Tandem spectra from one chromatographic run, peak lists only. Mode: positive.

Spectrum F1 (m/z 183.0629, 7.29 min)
strong (>30%): 74.9294 95.0827 118.0082 118.9757 119.0081 123.0324 133.0242 136.9317 165.0102
medium (5-30%): 84.9592 90.8989 102.9721 115.0073 119.0826 123.0554 135.0291 136.9547
weak (<5%): 95.1114 118.0496

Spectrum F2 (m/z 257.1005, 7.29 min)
strong (>30%): 116.0712 182.8979 257.0995
medium (5-30%): 55.9321 101.0058 111.0290 126.9687 140.9172 151.0619 161.1958 178.9060 179.0448 182.0981 188.9236 194.9178 198.8846 207.0393 207.9332 214.0797 224.9200 238.9727 238.9907 239.9273
weak (<5%): 116.1131 125.0953 191.2028 224.9610 238.8359

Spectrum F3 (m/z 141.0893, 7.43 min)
strong (>30%): 141.0891
medium (5-30%): 76.9295 82.9442 84.9591 85.1017 108.9532 108.9724 109.0229 112.9644 122.9256 123.0078 131.9689 135.9456
weak (<5%): 79.0136 82.9786 95.0082 96.0749 99.0800 109.9555 117.9742 124.9804 131.9972 135.9799

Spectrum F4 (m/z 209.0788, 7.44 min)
strong (>30%): 58.9587 153.0225 162.9033 164.9430 172.9421 209.0752
medium (5-30%): 58.0643 84.9611 99.0429 134.8818 160.9268 176.9616 180.9274 190.9396
weak (<5%): 172.9864 176.8830

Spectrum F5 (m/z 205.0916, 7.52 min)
strong (>30%): 124.9638 154.9765 205.0934
medium (5-30%): 53.0372 56.9646 58.0647 68.9830 87.0174 96.9968 106.9511 108.9724 130.8897 138.9806 139.0513 140.9579 141.0053 142.9053 145.0184 151.0420 155.9804 160.8959 161.0608 165.0179 168.9863 171.0319 172.9842 189.0462
weak (<5%): 142.9211

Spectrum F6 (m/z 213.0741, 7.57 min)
strong (>30%): 180.9500 213.0759
medium (5-30%): 84.9593 98.9765 153.0905 177.0319 179.8832 180.8865 180.9145 181.0274 181.9292 194.9891 195.0447 197.9806
weak (<5%): 131.9341 164.0139 166.9648 169.0410 174.9231 195.8698 195.9020 196.0918 198.0111

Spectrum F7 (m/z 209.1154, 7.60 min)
strong (>30%): 88.9493 132.9993 163.0171 209.1156
medium (5-30%): 62.9472 107.0460 113.9924 114.0033 144.9575 146.9096 147.0193 150.0592 154.9601 173.9972 176.9625 177.0277
weak (<5%): 86.8710 116.9722 133.0380 133.0618 136.0773 173.2140 174.0337 194.9110

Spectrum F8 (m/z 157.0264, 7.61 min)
strong (>30%): 55.0518 68.0560 84.9591 92.8990 124.8670
medium (5-30%): 52.9471 54.9823 56.9650 60.9512 74.9280 91.0501 92.9486 93.0552 100.9571 101.0589 112.9845 124.9904 125.0056 126.9612
weak (<5%): 85.0058 92.9678

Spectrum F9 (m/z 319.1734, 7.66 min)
strong (>30%): 319.1738
medium (5-30%): 254.8987 255.8259 286.8866 286.9286 296.3086
weak (<5%): 80.9491 172.9915 242.2260 258.8315 277.9503 282.9348 284.9178 286.7636 286.8514 286.9527 287.0700 287.9358 287.9597 287.9852 300.8962 301.1293 301.8142 301.8454 301.9699 302.9754

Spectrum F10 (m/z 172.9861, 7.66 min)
strong (>30%): 172.9859
medium (5-30%): 74.9298 126.9400 136.9304 140.9815 141.9344 142.9093 144.9495 144.9792 151.0547 154.9415 154.9757 158.9020
weak (<5%): 76.9268 108.9537 124.9649 125.0759 134.9485 140.8946 140.9230 141.0347 141.9805 145.0161 155.0085 155.1600 163.8837

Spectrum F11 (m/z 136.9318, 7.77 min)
strong (>30%): 136.9324
medium (5-30%): 104.0101 106.9591 118.9542 119.0107 120.9684
weak (<5%): 76.9235 84.9560 90.9464 92.9687 93.0088 98.9833 99.8870 99.9763 105.0086 108.9119 114.9170 116.9865 118.9201 120.9490

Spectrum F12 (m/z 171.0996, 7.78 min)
strong (>30%): 74.9295 84.9594 90.9934 120.9525 121.0061 122.9674 138.9634 152.9811
medium (5-30%): 58.0635 92.9482 98.0573 104.9585 105.0084 110.9762 117.9275 123.0131 134.9455 135.0210 136.9305 139.0239 140.9608 142.9398 153.0337 171.1023
weak (<5%): 56.0879 84.9977 98.0861 138.9993

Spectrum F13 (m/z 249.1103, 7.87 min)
strong (>30%): 84.9588 118.9214 129.0140 159.0210 198.9332 212.8488 249.1116
medium (5-30%): 82.9440 90.9818 98.9734 99.0426 124.9892 154.9468 160.9833 169.9640 193.8888 199.9322 212.9410 216.9384 231.9538
weak (<5%): 118.9450 125.0292 140.0004 154.9606 172.1546 199.8813 199.9618 212.8947

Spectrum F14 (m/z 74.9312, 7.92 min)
strong (>30%): 74.9307
weak (<5%): 60.9838

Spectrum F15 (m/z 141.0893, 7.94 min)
strong (>30%): 76.9276 79.0137
medium (5-30%): 56.9649 69.9838 70.9781 76.9967 78.9235 79.0537 84.9564 94.9595 95.0094 95.0871 106.9164 109.0238 118.9202 122.9095 122.9457
weak (<5%): 58.9524 76.9754 78.9656 82.0757 106.9653

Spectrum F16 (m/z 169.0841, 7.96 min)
strong (>30%): 136.9317 169.0832
medium (5-30%): 100.9691 136.9681 151.0358 152.9430
weak (<5%): 79.0536 109.0676 119.0030 123.0023 133.0324 135.9355 137.0192 150.9901

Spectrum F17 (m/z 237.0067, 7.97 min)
strong (>30%): 84.9599 160.9908 204.9806
medium (5-30%): 62.9818 116.9819 126.9682 128.9648 139.0725 144.9301 148.9529 158.9778 160.8991 170.9350 172.9358 175.0484 176.9778 186.9120 186.9697 190.9207 190.9422 192.9397 200.9662 202.9119 216.9366 218.9342
weak (<5%): 187.0574 205.9815 218.9871

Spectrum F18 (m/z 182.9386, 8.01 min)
strong (>30%): 136.9310 182.9376
medium (5-30%): 61.0406 81.0300 119.9838 151.0353 151.0684 151.1861 164.9294 164.9686 165.0495 175.8725
weak (<5%): 136.9908 137.1616 150.9170 150.9664 150.9817 166.0183

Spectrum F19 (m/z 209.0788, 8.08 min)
strong (>30%): 84.9586 144.9639 191.0702
medium (5-30%): 129.9185 147.0216 161.0338 162.9298 164.8935 172.9567 176.9821 177.0870 181.0297 190.9424 190.9678 191.0118
weak (<5%): 145.0258 150.9042 170.9393 191.1170 192.0061

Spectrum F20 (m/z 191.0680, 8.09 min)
strong (>30%): 84.9598 98.9865 122.9411 140.9259
medium (5-30%): 56.9434 56.9654 73.0124 82.9976 85.0297 112.9935 121.9442 128.9418 130.9656 134.8909 142.9391 144.9324 144.9628 147.0192 148.1110 154.9655 160.9093 162.9311 170.9355 172.9327 173.0635
weak (<5%): 74.9281 84.9902 134.9525

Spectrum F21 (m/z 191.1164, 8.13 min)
strong (>30%): 51.9404 61.0300 81.9408 84.9600 87.0203 115.0040 126.9702 147.9834 191.1149
medium (5-30%): 58.9594 76.9296 80.9446 102.9705 102.9810 112.9886 117.0219 142.9310 146.9434 148.0094 159.9538 172.9306
weak (<5%): 98.9433 103.0166 126.9945

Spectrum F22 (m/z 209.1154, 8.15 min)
strong (>30%): 51.9384 84.9578 98.9761 123.0810 151.0690 155.9057 156.9533 171.0022 177.0308 190.9390 191.0421 191.0668 191.8665 200.9593 209.1172
medium (5-30%): 128.9098 159.9144 161.0401 168.8512 173.9191 176.9654 177.0587 178.9133
weak (<5%): 51.9659 201.0259

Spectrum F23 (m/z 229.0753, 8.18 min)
strong (>30%): 84.9598 115.0067
medium (5-30%): 96.9956 102.9674 108.0462 109.1030 118.9200 125.0284 132.9003 134.9187 136.9297 137.0254 139.0775 146.9720 148.9619 154.0215 155.0015 162.9800 165.0576 168.9369 180.9937 184.9649 192.9233 196.9402 197.0150 197.0434 210.9610 211.0648

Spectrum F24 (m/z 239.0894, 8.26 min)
strong (>30%): 239.0892
medium (5-30%): 144.0468 160.9356 174.9505 179.0480 192.9607 193.0775 206.8885 206.9493 210.8617 222.0756
weak (<5%): 86.9624 143.9134 167.8992 178.9447 189.0083 195.0582

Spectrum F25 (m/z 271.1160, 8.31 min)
strong (>30%): 55.0563 61.0384 70.0623 110.9746 125.0577 137.0565 160.9362 178.8705 181.0543 197.0814 206.9098 208.9092 214.9341 216.9413 220.9510 238.9437 243.0759 252.9043 252.9336 271.1192
medium (5-30%): 126.9685 155.0693 188.9364 196.9152 197.0074 209.9014 220.9248 256.1696

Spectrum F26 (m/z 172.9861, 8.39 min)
strong (>30%): 172.9865
medium (5-30%): 94.9469 98.9532 124.9644 135.0381 136.9317 140.9557 154.9436 154.9790 163.9315
weak (<5%): 108.9512 127.9509 129.0236 134.9436 135.0818 137.1748 155.0343 155.1081

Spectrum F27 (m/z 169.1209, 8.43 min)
strong (>30%): 131.0022 133.0240 136.9331 169.1198
medium (5-30%): 56.9653 60.9377 116.9285 118.9198 122.9503 126.0061
weak (<5%): 136.9908

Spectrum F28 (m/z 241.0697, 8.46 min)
strong (>30%): 84.9582 88.9756 98.9658 137.0933 155.9444 170.9297 181.0459 188.9027 189.8654 190.9411 191.0651 199.8862 206.9121 208.9106 209.9943 210.1013 223.0893
medium (5-30%): 90.9772 159.1023 179.0294 191.0126 191.9194 194.9353 199.9259 204.8902 208.9564
weak (<5%): 182.8680 188.9513

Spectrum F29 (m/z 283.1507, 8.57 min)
strong (>30%): 283.1529
medium (5-30%): 69.0342 120.0405 138.1284 139.0732 169.0457 177.1245 189.0534 190.8475 193.0818 195.1375 198.8879 200.9271 203.0075 206.8405 216.9409 217.0440 218.9210 220.8742 222.8962 232.9181 232.9368 232.9547 233.9133 236.9555 237.8380 238.8434 265.1458

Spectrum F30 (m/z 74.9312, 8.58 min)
strong (>30%): 74.9314
weak (<5%): 56.9664 57.0335 64.9487 65.9748

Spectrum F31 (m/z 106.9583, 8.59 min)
strong (>30%): 59.0077 74.9304 75.0025 89.0175
medium (5-30%): 70.9801 77.0185 81.9634 82.9980 88.9525 92.9967 93.0101
weak (<5%): 62.9814 74.9655 75.0341 75.0454 78.9823 79.0559 84.9561 89.0406 89.1153

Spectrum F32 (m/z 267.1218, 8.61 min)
strong (>30%): 61.0275 113.9060 123.0173 146.9021 170.8482 189.9704 198.9624 199.9117 212.0099 216.8977 216.9391 220.8856 234.9077 249.1026
medium (5-30%): 84.9591 136.9313 171.8492 177.0911 185.9161 188.9415 198.9244 199.0377 219.8988 220.9963 221.0394 222.9348 230.9602 267.1190

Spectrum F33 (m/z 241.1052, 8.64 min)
strong (>30%): 241.1066
medium (5-30%): 84.9602 96.9955 137.0563 138.0561 139.0741 139.1263 140.0384 146.9143 155.0701 164.9459 166.8926 172.9610 174.0654 174.9344 182.1575 189.0142 190.9008 190.9399 190.9687 195.0822 204.9006 205.9106 208.9643 223.0936 224.0592
weak (<5%): 158.9751 170.9333

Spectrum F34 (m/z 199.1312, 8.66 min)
strong (>30%): 84.9601 102.9416 120.9528 166.9587 199.1326
medium (5-30%): 58.9604 71.0465 100.1096 105.0192 108.9778 116.9295 120.9988 125.9064 128.9626 136.9325 136.9649 137.9893 148.9508 150.9623 152.9031 152.9784 154.9474 163.0377 166.8910 166.9387 167.9591 181.0072 181.9036

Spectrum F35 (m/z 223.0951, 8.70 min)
strong (>30%): 92.9772 146.9576 148.9524 178.8992 186.9692 193.0550 204.9042 209.0056 223.0953
medium (5-30%): 112.9888 128.9413 135.0614 144.9272 148.9764 152.8623 158.9573 160.0857 161.9703 161.9835 165.0881 172.9581 174.9732 177.9919 181.9663 190.8730 190.9436 190.9621 211.9553

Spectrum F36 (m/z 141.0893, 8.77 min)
strong (>30%): 108.9543 109.0246 123.0049 141.0892
medium (5-30%): 76.9288 95.0867 110.0323 113.0965 124.9609
weak (<5%): 61.0377 62.9833 76.9489 76.9723 108.9984 113.0592 123.0359 123.9629 131.9418

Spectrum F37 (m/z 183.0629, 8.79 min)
strong (>30%): 183.0632
medium (5-30%): 136.9333 150.9369 155.1044
weak (<5%): 102.9707 108.9670 118.9805 131.8300 136.9796 150.9692 150.9885 151.8963 164.9677 164.9811 165.0483

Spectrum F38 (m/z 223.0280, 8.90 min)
strong (>30%): 84.9608 132.9959
medium (5-30%): 114.9692 146.9349 158.9604 162.9046 172.9442 175.9242 177.0231 178.9738 190.9092 191.0494 195.0323 204.9787 205.0831 223.0274
weak (<5%): 85.0047 133.1573 177.1863 190.9482 205.1435

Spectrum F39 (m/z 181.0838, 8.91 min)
strong (>30%): 84.9601 134.9406
medium (5-30%): 85.9717 88.9813 92.9926 104.9609 109.0651 116.9301 121.0072 130.9052 130.9913 132.9809 133.0063 144.9375 162.9375 163.0372
weak (<5%): 74.9310 88.9514 102.9469 104.9727 107.0841 120.0346 123.0786 130.9250 145.0043 148.9680 148.9969 150.9641

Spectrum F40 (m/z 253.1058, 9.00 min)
strong (>30%): 71.0465 84.9585 145.0854 171.0374 174.9543 188.9119 190.9403 197.8855 206.9850 216.9376
medium (5-30%): 76.9277 83.0504 123.0438 134.0621 136.0570 139.0484 153.0677 162.9303 165.0923 193.0040 195.0980 202.9603 208.9036 218.9468 220.9249 221.0677 234.9413 250.8429

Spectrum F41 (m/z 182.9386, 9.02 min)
strong (>30%): 84.9608 135.9406 136.9297 150.9987
medium (5-30%): 55.0156 71.0490 74.9283 93.0659 95.0852 100.9514 103.0137 105.0053 108.9590 118.9196 118.9719 122.9544 125.0598 126.9768 132.9065 133.9773 137.0928 138.9101 148.9216 149.9538 150.9209 150.9469 150.9683 165.0130

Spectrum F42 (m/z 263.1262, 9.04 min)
strong (>30%): 263.1259
medium (5-30%): 84.9586 88.9765 142.9649 156.8940 164.9815 175.9884 180.9321 182.9349 184.9465 195.0330 195.0961 198.9398 198.9719 199.0051 212.9455 213.0435 214.9480 217.0110 220.8938 226.9051 230.9539
weak (<5%): 127.1091 134.9431 136.0731 186.8930 244.9051 245.1726

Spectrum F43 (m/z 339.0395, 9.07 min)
strong (>30%): 160.9939 204.9807 249.0069
medium (5-30%): 66.0088 88.9777 112.0136 165.0916 175.0056 197.0664 230.8607 244.1498 253.8333 257.0996 260.8612 260.9165 264.1833 268.8088 270.8645 275.0447 276.0198 278.7849 288.9425 293.0325 302.9443 303.0427 307.1508 321.0093 321.0390

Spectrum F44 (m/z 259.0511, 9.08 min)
strong (>30%): 84.9603 195.0325 213.0435
medium (5-30%): 66.9819 88.9777 101.0078 123.0141 125.0963 149.0276 165.0756 177.0236 178.9646 181.0538 182.9714 184.8709 190.9179 192.9409 194.8596 194.9353 198.0751 198.9349 199.0914 208.9090 210.0009 210.9430 241.0930
weak (<5%): 153.0169 241.1291

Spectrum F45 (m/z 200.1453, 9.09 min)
strong (>30%): 136.9310 200.1435
medium (5-30%): 98.0932 109.0989 121.9512 140.9592 165.8975 170.0966 171.1057
weak (<5%): 57.0700 84.9578 109.1398 118.9182 130.9469 136.9908 141.0224 150.9468 154.9428 156.0097 156.9441 166.9083 167.9583 168.9570 176.8960 182.0283 182.0466

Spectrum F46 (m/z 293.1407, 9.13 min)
strong (>30%): 67.0143 97.0627 149.0538 150.9455 185.0310 194.8843 196.0886 198.9055 205.0310 206.9021 210.9330 212.8752 228.9128 229.0299 242.8757 242.9383 249.1147 257.0728 257.9508 260.9196 271.1290
medium (5-30%): 84.9592 149.0236 205.1158 247.1252 249.8512 256.9099 275.1037

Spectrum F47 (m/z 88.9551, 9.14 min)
strong (>30%): 57.0683 58.9690 60.9864 88.9519 88.9586
medium (5-30%): 56.9399 56.9628 59.0081 66.9812 72.9372 78.9803 81.9639 84.9614

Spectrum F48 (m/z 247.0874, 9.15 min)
strong (>30%): 84.9598 173.0481 247.0860
medium (5-30%): 56.9644 122.9746 129.0211 140.9166 170.9262 170.9474 171.9279 175.0509 178.9736 197.0483 200.9107 214.9177
weak (<5%): 100.9355 140.9863 148.9638 158.9199 174.2272 175.1080 180.9915 182.9650 196.8931 196.9921 201.0981 212.9056 219.0540

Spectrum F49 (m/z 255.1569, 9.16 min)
strong (>30%): 84.9612 255.1566
medium (5-30%): 119.0848 134.9621 163.0407 172.9572 190.9088 190.9607 194.1579 204.8916 209.8632 212.9504 218.9353 219.8589 236.9509
weak (<5%): 76.9268 134.9857 147.9312 148.1295 176.9108 209.0874 210.9169 212.9645 213.9205 218.9720 222.9408 237.8977 238.8681

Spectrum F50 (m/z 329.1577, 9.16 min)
strong (>30%): 123.0419 165.0487 183.0637 197.0788 264.9691 278.9403 329.1569
medium (5-30%): 83.0091 84.9614 120.0518 137.0565 138.0674 141.0247 167.0044 171.8586 179.1062 181.0823 192.1048 219.0353 225.8447 239.0141 240.1103 255.0584 256.1256 260.9267 264.9227 265.0407 277.8922

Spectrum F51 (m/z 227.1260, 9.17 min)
strong (>30%): 84.9607 178.9159
medium (5-30%): 69.0318 120.9283 127.0129 133.0224 135.0333 135.0793 139.0084 147.0224 148.9528 150.9167 151.9263 156.9246 162.9703 165.9353 169.9056 174.0602 174.9593 176.9630 177.9766 180.9078 194.8610 194.9325 208.8330 209.9250 227.1288
weak (<5%): 190.9386

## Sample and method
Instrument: 6545 Q-TOF LC/MS
This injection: run type: blank
Study: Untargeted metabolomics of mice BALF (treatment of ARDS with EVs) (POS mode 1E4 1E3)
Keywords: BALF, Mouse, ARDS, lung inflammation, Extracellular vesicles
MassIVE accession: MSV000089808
